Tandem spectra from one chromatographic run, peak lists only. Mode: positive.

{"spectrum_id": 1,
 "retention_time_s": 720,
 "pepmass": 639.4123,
 "data": [[122.092,7],[138.101,7],[204.097,8],[213.108,9],[226.955,15],[230.114,8],[264.267,18],[265.977,8],[266.899,8],[268.312,8],[282.277,14],[283.269,9],[296.189,9],[321.918,8],[339.303,11],[340.285,11],[479.794,7],[535.504,8],[569.315,7],[570.317,10],[609.110,8],[618.610,8],[636.388,8],[636.460,8],[636.887,8],[637.384,13],[637.444,9],[639.409,100]]}

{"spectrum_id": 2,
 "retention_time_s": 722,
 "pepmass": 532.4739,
 "data": [[155.038,2],[173.077,3],[215.102,3],[217.114,3],[226.946,4],[256.259,4],[293.170,3],[303.105,3],[327.249,5],[331.977,2],[336.228,3],[373.144,3],[384.927,3],[399.071,3],[402.457,3],[419.219,3],[428.274,3],[448.741,2],[481.788,3],[486.349,3],[497.903,3],[503.097,3],[529.314,8],[529.370,4],[529.800,4],[530.319,7],[530.402,8],[532.470,100]]}

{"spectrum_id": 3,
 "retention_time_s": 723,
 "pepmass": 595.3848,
 "data": [[111.052,8],[173.084,9],[203.127,10],[215.085,7],[226.950,13],[239.052,6],[243.114,8],[244.132,7],[257.912,8],[259.109,6],[281.076,7],[286.095,9],[347.169,7],[362.925,8],[391.908,11],[429.388,7],[451.270,6],[458.948,6],[485.820,7],[486.912,6],[512.217,8],[525.291,13],[529.369,8],[530.317,8],[592.349,7],[593.373,13],[593.439,14],[595.381,100]]}

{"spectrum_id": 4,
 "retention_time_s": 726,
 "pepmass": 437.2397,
 "data": [[129.987,5],[141.131,5],[164.034,4],[194.982,4],[217.106,4],[223.109,4],[232.896,6],[245.848,4],[264.251,6],[273.197,5],[299.028,4],[303.181,4],[304.982,4],[305.096,4],[317.395,5],[335.951,5],[353.122,4],[375.192,4],[397.313,4],[415.736,6],[418.243,8],[419.464,5],[434.207,5],[434.365,6],[434.444,5],[435.247,3],[437.235,100]]}

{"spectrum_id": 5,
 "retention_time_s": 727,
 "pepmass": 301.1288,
 "data": [[184.892,8],[199.134,7],[211.103,5],[223.829,5],[229.029,5],[233.981,6],[243.123,6],[249.961,6],[257.193,7],[281.072,6],[283.174,6],[289.053,7],[299.111,7],[299.136,8],[299.173,7],[299.223,6],[301.126,100]]}

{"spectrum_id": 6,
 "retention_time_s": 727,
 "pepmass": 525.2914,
 "data": [[100.021,6],[108.080,6],[133.083,6],[161.076,7],[188.104,9],[190.996,6],[216.924,8],[227.199,6],[232.092,6],[251.107,7],[252.872,8],[257.091,7],[353.888,6],[380.327,6],[381.321,6],[406.238,7],[424.163,6],[425.180,7],[437.235,10],[464.513,6],[496.276,9],[515.856,8],[522.595,17],[523.219,11],[523.265,8],[523.300,8],[523.600,20],[525.286,100]]}

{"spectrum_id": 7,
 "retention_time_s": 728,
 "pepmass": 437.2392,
 "data": [[166.092,7],[190.140,5],[217.121,6],[223.116,6],[230.967,5],[235.891,6],[253.129,8],[256.999,6],[291.158,7],[301.203,6],[304.982,5],[320.871,7],[361.236,5],[367.151,6],[371.188,5],[383.957,6],[429.029,5],[433.181,6],[434.216,4],[435.213,11],[435.328,6],[435.361,5],[437.238,100]]}

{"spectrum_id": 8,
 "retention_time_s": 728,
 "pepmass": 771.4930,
 "data": [[121.066,9],[158.963,31],[183.063,7],[184.076,16],[195.002,12],[226.951,34],[227.962,8],[234.037,8],[265.979,9],[362.923,18],[430.916,20],[433.267,10],[495.320,7],[498.802,7],[498.902,9],[500.924,7],[547.274,7],[567.887,8],[569.320,8],[615.495,8],[634.878,9],[700.507,8],[753.514,9],[768.541,9],[769.526,12],[769.572,14],[769.719,7],[771.486,100]]}

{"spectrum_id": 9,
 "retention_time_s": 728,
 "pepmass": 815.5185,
 "data": [[158.965,13],[184.072,36],[185.085,11],[219.204,11],[226.952,17],[265.961,10],[277.025,10],[327.221,16],[360.994,10],[381.287,14],[407.888,10],[416.025,10],[424.857,11],[441.301,10],[488.890,11],[530.904,12],[540.900,12],[546.860,12],[558.490,10],[608.553,13],[641.401,12],[643.550,10],[666.626,11],[756.619,10],[795.883,10],[811.223,11],[811.577,11],[815.513,100]]}

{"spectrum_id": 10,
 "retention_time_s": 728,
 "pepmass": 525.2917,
 "data": [[123.115,7],[151.071,8],[175.145,11],[184.893,8],[204.215,8],[233.176,9],[253.066,9],[270.301,8],[270.926,7],[291.226,7],[298.351,7],[303.137,8],[327.203,9],[342.120,8],[352.222,8],[378.135,8],[392.337,7],[437.019,7],[441.932,7],[455.770,8],[485.806,9],[488.164,7],[492.309,10],[522.225,9],[522.591,29],[523.315,9],[523.604,27],[525.287,100]]}

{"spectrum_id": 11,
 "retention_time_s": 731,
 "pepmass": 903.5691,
 "data": [[158.968,10],[197.079,9],[204.915,9],[216.925,9],[226.951,100],[227.056,9],[265.961,18],[294.944,10],[306.144,9],[362.929,14],[430.365,9],[430.908,9],[431.927,11],[548.340,9],[631.454,8],[633.400,10],[702.879,19],[702.936,9],[703.849,9],[737.333,10],[770.860,13],[771.495,9],[838.819,13],[900.464,10],[900.608,9],[901.618,9],[901.736,11],[903.559,47]]}

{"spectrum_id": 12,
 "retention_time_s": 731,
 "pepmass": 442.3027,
 "data": [[129.988,61],[226.127,61],[233.291,49],[253.962,64],[257.104,52],[269.102,56],[271.155,99],[272.198,55],[275.117,46],[297.922,54],[299.161,68],[306.886,61],[309.029,69],[339.179,42],[351.199,59],[385.928,59],[388.147,51],[399.242,42],[422.314,66],[439.164,49],[439.239,41],[440.253,46],[440.339,99],[440.415,60],[442.302,100]]}

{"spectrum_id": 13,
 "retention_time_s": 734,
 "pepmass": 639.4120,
 "data": [[226.954,6],[261.129,6],[265.971,4],[268.306,5],[269.304,4],[285.270,4],[311.288,4],[339.288,5],[340.279,3],[343.409,3],[362.934,4],[366.371,7],[367.318,3],[469.936,4],[507.185,3],[558.265,3],[570.323,3],[570.882,4],[573.847,4],[587.534,4],[592.304,3],[605.503,4],[636.622,4],[637.358,4],[637.447,4],[637.484,7],[637.652,4],[639.408,100]]}

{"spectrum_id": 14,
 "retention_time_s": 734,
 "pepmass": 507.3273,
 "data": [[129.056,6],[168.072,7],[199.092,9],[200.101,6],[227.121,6],[259.111,7],[265.957,6],[287.145,7],[304.967,6],[319.070,7],[326.105,6],[370.203,8],[381.192,7],[381.337,8],[382.188,6],[383.418,9],[409.190,8],[421.165,8],[437.236,18],[437.871,10],[438.229,7],[441.166,7],[441.300,7],[465.324,7],[504.316,8],[504.359,10],[505.241,7],[507.326,100]]}

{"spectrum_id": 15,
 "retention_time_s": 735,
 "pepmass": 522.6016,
 "data": [[177.106,10],[216.927,23],[243.086,11],[243.169,14],[261.120,11],[275.114,12],[283.174,10],[320.946,10],[355.245,11],[373.257,10],[389.186,13],[393.215,11],[396.089,10],[399.207,12],[403.164,17],[415.254,13],[441.321,10],[455.234,10],[455.296,13],[471.305,11],[486.135,13],[503.306,15],[504.366,10],[505.278,14],[519.455,10],[520.140,12],[520.319,12],[522.599,100]]}

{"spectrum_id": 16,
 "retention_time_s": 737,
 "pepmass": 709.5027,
 "data": [[135.009,11],[176.162,10],[231.105,14],[236.986,11],[242.921,12],[271.165,11],[272.132,12],[287.145,9],[304.975,8],[307.150,10],[339.289,9],[412.687,9],[508.956,9],[541.258,10],[546.961,10],[553.326,11],[589.731,9],[621.369,9],[630.873,9],[641.510,100],[642.517,30],[643.170,9],[643.523,55],[644.529,23],[645.537,19],[661.611,8],[706.487,16],[707.462,13]]}

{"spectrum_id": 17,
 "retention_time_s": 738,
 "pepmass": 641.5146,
 "data": [[158.965,7],[163.001,6],[175.081,7],[183.176,6],[186.084,5],[199.095,6],[218.927,6],[226.950,5],[251.221,6],[265.958,10],[311.721,7],[336.250,6],[361.126,6],[421.243,6],[441.306,5],[475.057,5],[485.793,5],[547.003,6],[558.416,6],[571.315,5],[597.963,6],[605.303,5],[624.438,5],[625.702,5],[632.974,5],[639.407,100],[639.717,6],[641.509,74]]}

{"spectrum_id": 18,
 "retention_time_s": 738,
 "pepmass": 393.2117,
 "data": [[192.180,5],[228.205,4],[250.234,4],[281.129,4],[306.899,5],[311.124,5],[327.138,5],[345.266,5],[358.281,4],[360.722,4],[391.192,4],[391.245,5],[391.292,4],[393.208,100]]}

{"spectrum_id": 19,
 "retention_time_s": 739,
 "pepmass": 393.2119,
 "data": [[134.095,5],[149.027,4],[151.003,3],[155.885,4],[158.960,4],[162.167,4],[193.795,4],[202.142,5],[215.126,4],[224.157,4],[226.952,9],[253.082,3],[256.955,4],[257.120,3],[265.958,4],[275.114,3],[291.749,4],[303.140,5],[307.224,4],[324.979,4],[326.067,4],[335.321,5],[369.014,5],[390.145,3],[391.128,8],[391.199,13],[391.321,4],[393.210,100]]}

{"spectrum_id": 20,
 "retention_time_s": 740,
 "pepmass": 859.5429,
 "data": [[109.105,14],[159.118,12],[181.092,13],[184.074,11],[191.090,10],[199.149,10],[219.178,10],[238.121,12],[243.927,10],[262.263,10],[266.179,10],[335.124,11],[349.713,11],[441.301,10],[468.300,13],[498.895,12],[518.961,11],[575.265,13],[605.539,10],[644.363,12],[702.842,10],[855.205,13],[855.549,13],[856.243,12],[856.525,12],[857.207,17],[857.735,14],[859.544,100]]}

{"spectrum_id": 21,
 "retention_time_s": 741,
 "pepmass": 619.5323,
 "data": [[130.992,9],[185.133,8],[226.960,10],[261.233,11],[263.272,8],[304.229,9],[337.271,13],[338.278,10],[339.290,16],[341.304,19],[347.021,8],[368.311,8],[450.168,8],[451.228,8],[452.205,9],[474.078,8],[487.733,8],[522.430,10],[559.465,9],[573.357,10],[601.507,9],[602.529,9],[603.535,11],[615.522,9],[616.498,17],[617.361,8],[617.505,11],[619.529,100]]}

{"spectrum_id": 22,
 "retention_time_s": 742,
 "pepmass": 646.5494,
 "data": [[175.150,3],[265.271,5],[274.010,3],[337.275,3],[507.185,3],[580.280,4],[597.501,3],[630.609,4],[632.635,3],[637.078,3],[641.859,4],[642.518,4],[643.307,4],[643.527,100],[644.528,51],[646.542,41]]}

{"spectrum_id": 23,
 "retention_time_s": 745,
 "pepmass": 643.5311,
 "data": [[132.982,4],[213.039,5],[226.952,6],[303.230,4],[337.269,7],[339.283,4],[341.306,6],[359.257,4],[366.374,4],[368.861,4],[393.213,4],[425.192,4],[469.910,4],[482.553,4],[496.870,4],[501.301,4],[545.340,4],[557.208,4],[563.292,4],[578.511,6],[605.381,4],[636.372,4],[640.410,20],[641.343,9],[641.415,17],[641.513,32],[641.899,4],[643.525,100]]}

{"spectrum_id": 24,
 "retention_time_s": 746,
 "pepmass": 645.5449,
 "data": [[109.099,8],[141.053,8],[154.133,7],[175.090,7],[227.959,7],[265.958,11],[280.043,12],[281.113,8],[282.285,7],[310.111,8],[333.964,8],[375.972,7],[377.138,7],[407.133,7],[437.227,8],[508.935,7],[513.938,7],[517.172,7],[573.412,8],[574.392,14],[578.515,10],[610.017,7],[642.334,8],[642.417,18],[642.507,11],[643.359,10],[643.522,100],[645.544,73]]}

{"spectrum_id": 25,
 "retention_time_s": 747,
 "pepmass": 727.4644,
 "data": [[129.988,10],[217.103,5],[226.948,5],[228.202,4],[263.098,5],[265.955,5],[270.975,5],[295.198,5],[385.141,4],[386.996,4],[421.235,4],[430.345,5],[430.909,5],[442.250,4],[443.255,5],[453.051,5],[463.250,5],[533.304,4],[628.159,5],[657.366,6],[661.449,4],[685.433,43],[686.437,12],[687.441,8],[690.193,5],[706.792,5],[712.893,4],[727.460,100]]}

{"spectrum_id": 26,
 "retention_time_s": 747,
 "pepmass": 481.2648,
 "data": [[129.985,7],[164.044,7],[195.115,5],[213.147,5],[226.954,6],[317.112,7],[377.911,7],[382.337,7],[394.210,5],[412.841,6],[413.225,6],[413.262,5],[436.279,6],[437.285,8],[441.294,20],[442.292,7],[446.789,6],[465.342,5],[466.360,5],[473.866,5],[474.299,5],[478.274,10],[478.489,8],[478.964,6],[479.250,14],[479.266,6],[479.338,7],[481.262,100]]}

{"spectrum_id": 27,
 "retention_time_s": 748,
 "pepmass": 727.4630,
 "data": [[122.099,8],[143.083,6],[151.076,7],[158.964,10],[161.021,7],[184.082,6],[205.077,6],[289.291,6],[292.970,7],[294.943,7],[339.245,7],[430.913,7],[548.839,7],[629.506,6],[647.366,7],[662.903,7],[685.438,58],[686.438,52],[686.618,6],[687.433,14],[689.906,9],[692.867,8],[710.649,6],[714.414,7],[723.502,8],[725.655,9],[725.721,6],[727.462,100]]}

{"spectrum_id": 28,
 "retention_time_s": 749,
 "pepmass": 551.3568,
 "data": [[129.990,8],[133.086,7],[165.058,8],[186.088,7],[209.048,8],[211.118,7],[232.979,7],[281.938,15],[305.153,8],[347.133,7],[372.059,8],[425.218,8],[431.262,7],[437.877,7],[455.167,8],[468.184,10],[481.082,9],[481.263,25],[482.261,7],[483.262,12],[484.291,8],[486.961,6],[518.490,8],[548.439,7],[548.821,7],[549.138,10],[549.320,7],[551.355,100]]}

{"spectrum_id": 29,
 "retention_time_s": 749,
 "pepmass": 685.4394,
 "data": [[177.782,6],[200.961,8],[221.086,7],[226.948,9],[256.964,6],[265.965,7],[266.995,10],[271.099,7],[281.048,12],[299.062,8],[325.997,6],[341.020,8],[347.173,7],[355.062,8],[357.066,6],[369.354,6],[429.083,8],[431.091,6],[475.994,6],[497.274,9],[576.496,6],[616.559,7],[681.517,6],[681.561,6],[682.931,6],[683.308,9],[683.432,100],[685.436,99]]}

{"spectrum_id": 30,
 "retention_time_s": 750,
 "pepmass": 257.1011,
 "data": [[149.116,5],[162.991,5],[170.095,4],[171.103,5],[176.141,5],[185.120,6],[209.186,4],[213.879,7],[226.154,5],[229.120,5],[232.056,6],[232.120,5],[239.150,8],[240.154,5],[255.068,6],[255.187,6],[257.100,100]]}

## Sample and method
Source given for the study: Homo sapiens
Instrument: maXis
Preparation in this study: Samples extracted with ethyl acetate or methanol; analysed by LC-MS/MS on a maXis qTOF instrument.
Extract: ethyl acetate
Clinical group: cystic fibrosis
Dataset: Lung cysticFibrosis tandemMS
